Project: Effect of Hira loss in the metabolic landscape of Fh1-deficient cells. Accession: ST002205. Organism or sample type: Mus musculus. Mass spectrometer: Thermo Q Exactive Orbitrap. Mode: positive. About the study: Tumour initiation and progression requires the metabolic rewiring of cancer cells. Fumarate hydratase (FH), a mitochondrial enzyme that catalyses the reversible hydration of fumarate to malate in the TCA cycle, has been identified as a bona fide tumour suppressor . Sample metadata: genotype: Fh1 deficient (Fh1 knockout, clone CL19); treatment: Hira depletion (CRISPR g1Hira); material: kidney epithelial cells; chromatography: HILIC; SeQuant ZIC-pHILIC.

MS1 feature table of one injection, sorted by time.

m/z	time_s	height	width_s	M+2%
374.106	759	2.8e5	6	-
394.188	759	2.5e5	7	-
212.081	760	1.2e6	115	-
231.133	760	4.9e5	106	-
169.097	760	2.7e5	21	-
227.139	760	2.2e5	56	-
212.111	761	6.3e5	7	-
525.029	761	6.3e5	20	-
218.102	761	3.4e5	12	-
244.118	761	3.2e5	110	-
422.183	761	2.8e5	15	-
171.076	761	2.7e5	15	-
199.180	761	2.6e5	20	-
205.037	761	2.0e5	13	-
98.983	762	5.4e5	9	-
719.089	762	3.9e5	21	-
391.284	762	3.9e5	110	-
212.015	762	2.6e5	42	-
442.146	763	4.8e5	8	-
196.080	763	3.8e5	29	-
570.998	763	3.4e5	16	-
212.078	764	6.9e5	40	-
212.130	764	3.8e5	7	-
529.986	766	4.4e5	19	-
335.090	766	3.4e5	7	-
212.176	766	2.4e5	15	-
388.226	766	2.1e5	30	-
288.144	767	4.0e5	202	-
714.725	767	3.8e5	13	-
305.098	767	3.1e5	7	-
744.081	768	3.7e5	10	-
372.545	768	3.0e5	12	-
380.173	769	3.4e5	36	-
212.058	769	2.4e5	20	-
394.188	769	2.4e5	15	-
142.948	769	2.0e5	23	-
250.988	769	2.0e5	14	-
438.842	770	2.5e5	6	-
617.821	770	2.4e5	10	-
212.121	770	2.0e5	42	-
